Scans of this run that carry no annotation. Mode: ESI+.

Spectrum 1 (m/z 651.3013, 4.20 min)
343.131; 100.0,
344.128; 23.4,
331.192; 13.2,
281.945; 12.8,
139.133; 11.9,
260.072; 11.7,
335.232; 11.7,
391.220; 11.7,
457.296; 11.3,
361.145; 11.0

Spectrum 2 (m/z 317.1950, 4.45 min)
315.224; 100.0,
299.201; 36.6,
315.108; 26.7,
273.229; 26.1,
315.190; 25.8,
263.233; 23.2,
162.971; 22.0,
278.106; 18.5,
143.079; 18.1,
158.125; 18.1

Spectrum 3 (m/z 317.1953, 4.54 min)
299.197; 100.0,
315.226; 81.8,
300.196; 22.3,
315.163; 21.2,
247.127; 16.7,
315.103; 12.9,
284.155; 12.7,
301.205; 12.5,
315.187; 12.5,
252.120; 12.1

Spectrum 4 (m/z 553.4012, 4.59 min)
355.266; 100.0,
202.171; 82.8,
535.410; 79.3,
243.003; 78.2,
137.099; 75.8,
162.142; 74.7,
241.185; 70.1,
536.412; 68.9,
183.118; 67.8,
145.104; 66.7

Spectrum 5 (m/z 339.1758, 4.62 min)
321.183; 100.0,
303.232; 92.0,
308.151; 92.0,
337.197; 85.3,
306.138; 81.4,
251.170; 78.7,
293.060; 78.7,
337.231; 76.0,
223.126; 69.3,
237.116; 69.3

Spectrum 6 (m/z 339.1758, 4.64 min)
321.178; 100.0,
280.129; 81.3,
301.124; 74.8,
337.232; 71.1,
303.228; 62.7,
337.157; 62.7,
249.058; 55.2,
231.142; 53.3,
238.937; 51.4,
216.118; 49.5

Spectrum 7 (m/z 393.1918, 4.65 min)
317.207; 100.0,
318.206; 21.8,
266.222; 14.3,
181.050; 13.6,
294.223; 12.9,
390.288; 12.9,
210.934; 12.6,
316.174; 11.5,
380.184; 11.5,
355.151; 11.3

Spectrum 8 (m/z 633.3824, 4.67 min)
339.190; 100.0,
340.194; 22.4,
341.200; 12.5,
318.216; 11.4,
339.247; 11.3,
631.247; 11.1,
411.271; 9.2,
630.236; 8.8,
244.155; 8.6,
331.127; 8.3

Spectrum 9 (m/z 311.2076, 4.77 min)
293.212; 100.0,
294.215; 19.3,
211.132; 16.4,
309.130; 13.9,
177.125; 8.2,
235.153; 7.3,
247.205; 7.3,
230.196; 6.6,
125.101; 6.5,
275.200; 5.9

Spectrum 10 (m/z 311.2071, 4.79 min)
293.212; 100.0,
294.213; 21.0,
275.200; 11.4,
193.121; 10.2,
177.126; 8.8,
167.108; 7.8,
157.101; 7.3,
218.113; 6.8,
193.143; 6.2,
222.122; 6.2

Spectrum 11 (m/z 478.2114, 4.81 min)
156.113; 100.0,
254.150; 100.0,
298.024; 98.4,
476.296; 98.4,
370.136; 92.0,
339.121; 88.9,
461.332; 84.1,
405.091; 82.6,
177.024; 81.0,
133.097; 79.4

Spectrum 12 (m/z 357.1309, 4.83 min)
355.186; 100.0,
304.227; 36.8,
151.113; 35.6,
245.123; 35.0,
238.037; 32.5,
314.186; 32.5,
254.120; 31.9,
334.140; 31.3,
251.088; 30.1,
331.190; 30.1

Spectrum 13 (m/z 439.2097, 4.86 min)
357.146; 100.0,
436.284; 58.8,
437.235; 58.8,
355.187; 55.0,
437.187; 54.2,
375.157; 51.9,
367.210; 49.6,
332.157; 41.2,
220.937; 40.5,
373.178; 40.5

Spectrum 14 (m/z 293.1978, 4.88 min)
291.194; 100.0,
160.135; 24.6,
158.963; 8.4,
273.218; 7.0,
161.136; 6.5,
122.070; 5.3,
216.063; 5.2,
226.957; 5.2,
142.122; 5.0,
180.989; 5.0

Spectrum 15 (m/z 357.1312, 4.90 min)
314.188; 100.0,
355.190; 99.0,
145.101; 87.0,
288.929; 85.0,
346.216; 63.0,
286.286; 58.0,
256.105; 55.0,
299.211; 52.0,
265.732; 49.0,
355.245; 48.0

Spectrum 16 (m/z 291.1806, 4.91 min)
273.216; 100.0,
199.155; 77.8,
179.000; 76.4,
229.997; 76.4,
270.090; 73.6,
249.923; 72.2,
163.099; 70.8,
219.175; 70.8,
160.133; 66.7,
289.211; 62.5

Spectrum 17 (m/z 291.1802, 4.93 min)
160.133; 100.0,
273.215; 35.6,
140.107; 30.6,
289.145; 28.8,
142.121; 27.9,
114.091; 26.9,
205.162; 26.5,
127.152; 25.6,
289.207; 24.7,
274.959; 23.7

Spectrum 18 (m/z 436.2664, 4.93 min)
398.676; 100.0,
168.919; 94.4,
429.183; 94.4,
319.179; 92.6,
370.764; 92.6,
351.132; 88.9,
331.012; 87.1,
405.169; 85.2,
252.193; 81.5,
394.238; 81.5

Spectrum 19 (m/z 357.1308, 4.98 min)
313.181; 100.0,
314.186; 49.0,
333.210; 40.2,
355.183; 34.8,
331.185; 33.8,
332.198; 29.4,
165.075; 28.9,
85.079; 26.0,
128.065; 25.0,
244.012; 25.0

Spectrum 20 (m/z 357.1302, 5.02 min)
355.155; 100.0,
355.189; 96.9,
355.247; 67.9,
332.201; 53.4,
288.918; 48.8,
202.149; 43.5,
242.938; 43.5,
337.200; 43.5,
297.345; 42.8,
313.184; 41.2

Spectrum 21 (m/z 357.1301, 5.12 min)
267.204; 100.0,
355.243; 100.0,
272.214; 96.8,
355.198; 96.8,
334.152; 85.5,
311.226; 83.9,
176.025; 82.3,
101.001; 79.0,
270.912; 79.0,
316.207; 77.4

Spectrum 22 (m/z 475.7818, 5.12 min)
411.234; 100.0,
351.128; 94.8,
467.298; 83.5,
405.159; 71.3,
467.799; 66.9,
459.270; 60.9,
370.156; 56.5,
387.146; 54.8,
174.038; 51.3,
121.067; 50.4

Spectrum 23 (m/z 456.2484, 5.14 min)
445.276; 100.0,
389.212; 79.7,
453.789; 63.0,
445.773; 55.0,
453.758; 53.7,
292.154; 50.6,
389.715; 46.9,
397.236; 42.6,
453.209; 38.3,
454.268; 37.0

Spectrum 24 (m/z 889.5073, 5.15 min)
885.602; 100.0,
886.596; 76.9,
791.557; 60.2,
587.118; 49.1,
588.686; 49.1,
825.073; 46.3,
612.854; 41.7,
811.264; 41.7,
817.750; 40.7,
391.148; 39.8

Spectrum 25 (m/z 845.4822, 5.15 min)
842.581; 100.0,
699.026; 91.2,
121.070; 85.3,
681.906; 83.8,
269.963; 72.0,
521.132; 70.6,
761.260; 69.1,
770.380; 67.7,
841.573; 67.7,
520.882; 63.2

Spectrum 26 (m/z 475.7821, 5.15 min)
467.286; 100.0,
351.136; 73.5,
420.248; 67.7,
369.139; 65.7,
411.232; 65.7,
468.299; 64.7,
304.199; 59.8,
392.161; 58.9,
387.149; 55.9,
184.000; 54.9

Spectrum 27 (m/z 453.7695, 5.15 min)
389.215; 100.0,
445.779; 77.2,
389.712; 76.5,
113.137; 67.6,
445.277; 64.7,
387.249; 50.7,
388.154; 50.7,
162.105; 48.5,
276.155; 47.1,
387.151; 47.1

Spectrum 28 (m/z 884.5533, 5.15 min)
233.194; 100.0,
304.245; 85.3,
174.934; 76.0,
818.444; 68.0,
843.004; 66.7,
277.211; 64.0,
807.278; 64.0,
529.777; 60.0,
409.220; 58.7,
626.896; 58.7

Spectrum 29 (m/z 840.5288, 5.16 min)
233.187; 100.0,
434.772; 72.1,
556.339; 68.6,
133.083; 64.0,
472.228; 64.0,
473.296; 62.8,
837.818; 61.6,
222.138; 59.3,
277.212; 59.3,
650.006; 58.2

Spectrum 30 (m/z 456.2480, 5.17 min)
445.274; 100.0,
389.215; 83.5,
453.775; 62.9,
453.259; 54.5,
277.215; 53.6,
446.281; 52.3,
188.104; 51.1,
454.264; 47.3,
389.717; 46.4,
390.224; 41.8

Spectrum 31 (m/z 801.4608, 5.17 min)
797.547; 100.0,
587.118; 41.0,
158.964; 38.9,
739.039; 36.7,
725.796; 33.1,
355.945; 32.4,
676.859; 32.4,
729.968; 32.4,
798.542; 32.4,
165.093; 31.7

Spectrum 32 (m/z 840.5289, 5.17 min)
147.080; 100.0,
133.088; 99.0,
233.193; 93.9,
357.147; 75.7,
234.191; 73.7,
610.241; 56.6,
163.107; 54.5,
774.174; 54.5,
121.065; 53.5,
823.545; 52.5

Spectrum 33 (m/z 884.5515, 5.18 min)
147.080; 100.0,
133.089; 95.4,
119.022; 89.3,
780.811; 89.3,
231.179; 83.1,
690.816; 80.0,
536.016; 78.5,
375.262; 76.9,
165.093; 70.8,
234.185; 69.2

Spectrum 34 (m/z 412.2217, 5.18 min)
409.735; 100.0,
133.089; 71.5,
165.092; 67.3,
352.273; 67.3,
121.063; 65.3,
345.203; 58.2,
409.219; 58.2,
221.141; 54.1,
404.268; 54.1,
177.114; 53.1

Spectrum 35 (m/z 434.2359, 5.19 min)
367.201; 100.0,
432.246; 57.7,
331.163; 38.5,
270.147; 37.5,
405.165; 33.3,
177.112; 30.2,
432.281; 30.2,
277.223; 29.9,
199.097; 29.6,
113.135; 28.9

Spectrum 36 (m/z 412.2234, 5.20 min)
409.737; 100.0,
409.236; 42.1,
363.186; 40.3,
281.098; 39.6,
338.052; 33.3,
133.063; 32.1,
152.062; 32.1,
364.172; 32.1,
155.095; 31.5,
259.156; 31.5

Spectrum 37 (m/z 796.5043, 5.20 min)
233.191; 100.0,
133.087; 81.6,
780.521; 77.6,
277.216; 74.8,
779.507; 54.4,
357.165; 49.0,
255.180; 39.5,
165.094; 38.1,
523.279; 34.0,
209.118; 32.0

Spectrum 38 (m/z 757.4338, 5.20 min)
753.513; 100.0,
360.223; 74.7,
262.915; 70.9,
413.305; 69.6,
80.065; 62.1,
565.189; 60.8,
755.142; 60.8,
338.279; 59.5,
303.887; 58.2,
755.395; 58.2

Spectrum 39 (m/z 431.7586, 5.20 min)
431.760; 100.0,
367.204; 95.4,
166.089; 84.6,
405.159; 73.1,
423.268; 72.3,
365.146; 67.7,
369.143; 53.9,
149.102; 46.1,
368.706; 43.8,
232.140; 43.1

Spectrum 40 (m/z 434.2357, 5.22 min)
367.199; 100.0,
431.776; 49.6,
431.756; 37.6,
423.261; 33.7,
405.161; 32.8,
166.089; 32.5,
387.156; 32.5,
233.195; 30.6,
133.087; 29.3,
369.139; 25.7

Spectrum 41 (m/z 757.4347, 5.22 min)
753.520; 100.0,
754.528; 40.3,
243.115; 36.0,
331.172; 31.8,
322.241; 25.7,
690.079; 21.4,
509.096; 21.0,
531.776; 21.0,
287.148; 20.6,
179.115; 20.2

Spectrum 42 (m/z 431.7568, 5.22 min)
431.754; 100.0,
367.207; 93.0,
423.267; 59.0,
351.134; 45.0,
177.110; 41.7,
188.099; 36.6,
370.225; 31.5,
369.143; 29.7,
199.096; 28.9,
367.706; 27.8

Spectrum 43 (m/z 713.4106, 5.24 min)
479.261; 100.0,
271.149; 91.4,
709.488; 85.7,
639.259; 80.0,
693.469; 75.7,
121.063; 72.9,
469.257; 72.9,
391.951; 71.4,
654.367; 70.0,
329.209; 68.6

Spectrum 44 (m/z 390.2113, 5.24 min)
387.217; 100.0,
254.151; 88.3,
387.720; 75.6,
334.196; 68.1,
187.066; 62.8,
233.072; 61.7,
343.209; 61.7,
365.709; 60.7,
233.050; 59.6,
189.038; 58.5

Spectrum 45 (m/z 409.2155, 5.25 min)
401.252; 100.0,
199.125; 77.2,
121.064; 64.8,
122.066; 50.3,
351.128; 46.9,
347.179; 45.5,
314.695; 44.8,
375.216; 44.8,
277.104; 43.4,
245.155; 40.0

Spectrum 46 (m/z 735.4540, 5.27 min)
233.189; 100.0,
133.086; 82.1,
177.112; 82.1,
277.215; 73.4,
321.244; 62.6,
175.096; 49.0,
235.135; 49.0,
669.430; 45.2,
397.243; 40.2,
623.368; 37.7

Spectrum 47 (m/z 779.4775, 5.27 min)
713.445; 100.0,
714.454; 79.7,
175.097; 73.2,
177.112; 57.4,
775.445; 55.7,
149.097; 54.6,
353.220; 54.1,
221.136; 50.3,
147.082; 47.0,
233.191; 47.0

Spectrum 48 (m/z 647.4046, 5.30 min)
221.139; 100.0,
177.111; 63.1,
277.218; 61.4,
535.314; 55.6,
233.191; 55.2,
321.243; 53.5,
133.085; 42.7,
536.309; 41.9,
191.104; 38.6,
278.222; 33.6

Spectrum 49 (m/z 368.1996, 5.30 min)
365.714; 100.0,
366.209; 91.5,
145.057; 60.0,
365.206; 57.0,
262.170; 49.3,
349.007; 48.5,
109.103; 41.5,
243.123; 40.0,
335.059; 39.3,
252.083; 38.5

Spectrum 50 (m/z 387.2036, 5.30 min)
95.084; 100.0,
121.065; 97.7,
277.116; 90.8,
385.282; 82.7,
365.732; 74.7,
163.028; 69.0,
199.100; 63.2,
321.156; 62.0,
365.208; 62.0,
152.057; 60.9

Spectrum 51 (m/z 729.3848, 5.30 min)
357.144; 100.0,
647.443; 87.9,
164.927; 74.7,
685.377; 73.5,
233.072; 69.9,
579.663; 69.9,
167.086; 67.5,
233.190; 66.3,
676.497; 65.1,
219.120; 63.8

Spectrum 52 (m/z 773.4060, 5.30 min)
729.402; 100.0,
452.219; 72.2,
119.092; 67.1,
728.141; 65.8,
461.038; 63.3,
313.178; 62.0,
461.380; 60.8,
222.087; 59.5,
246.150; 59.5,
630.109; 59.5

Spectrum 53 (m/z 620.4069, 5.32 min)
603.411; 100.0,
233.187; 39.2,
277.216; 26.9,
491.285; 23.9,
604.409; 21.1,
166.099; 17.5,
605.401; 16.6,
133.085; 16.0,
177.114; 13.9,
513.266; 13.2

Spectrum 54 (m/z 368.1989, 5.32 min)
365.710; 100.0,
366.211; 76.8,
365.209; 52.9,
310.244; 27.2,
186.096; 24.8,
350.186; 24.4,
189.042; 22.8,
323.249; 22.0,
311.954; 20.7,
345.158; 20.7

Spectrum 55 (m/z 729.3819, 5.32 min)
685.378; 100.0,
675.244; 76.0,
434.133; 62.5,
654.717; 61.5,
254.052; 56.3,
231.933; 53.1,
399.055; 53.1,
574.056; 53.1,
727.455; 51.0,
357.147; 50.0

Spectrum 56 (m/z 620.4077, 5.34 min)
603.409; 100.0,
233.190; 47.2,
604.415; 39.8,
277.217; 35.2,
121.063; 21.5,
491.290; 15.0,
147.082; 14.7,
133.086; 13.5,
265.158; 11.6,
234.193; 10.8

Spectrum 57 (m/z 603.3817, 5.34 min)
491.283; 100.0,
277.216; 94.1,
177.111; 77.4,
233.189; 59.6,
133.087; 41.3,
265.163; 37.7,
221.142; 33.4,
403.240; 27.1,
178.119; 25.7,
297.167; 22.8

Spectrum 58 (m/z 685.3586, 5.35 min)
641.355; 100.0,
303.908; 43.7,
325.249; 42.8,
349.126; 42.8,
259.105; 41.2,
398.209; 40.3,
439.211; 39.5,
335.186; 37.0,
365.213; 37.0,
448.199; 37.0

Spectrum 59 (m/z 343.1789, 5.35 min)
276.201; 100.0,
147.118; 75.8,
341.207; 72.7,
336.711; 67.7,
212.087; 64.6,
93.069; 63.6,
203.057; 62.6,
341.159; 59.6,
128.991; 58.6,
205.091; 57.6

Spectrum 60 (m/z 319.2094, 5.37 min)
301.213; 100.0,
145.016; 26.4,
260.120; 20.5,
163.023; 15.7,
269.160; 14.2,
145.047; 14.0,
284.072; 14.0,
196.089; 13.7,
208.063; 13.7,
107.967; 13.1

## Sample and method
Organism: Cyanobacteria
MS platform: maXis
Preparation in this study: Cyanobacterial extracts fractionated in 96-well plates, analyzed by LC-ESI-qToF MS/MS on a maXis instrument.
This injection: method: LC-ESI-qToF MS/MS, maXis
Dataset: Cyanobacteria
MassIVE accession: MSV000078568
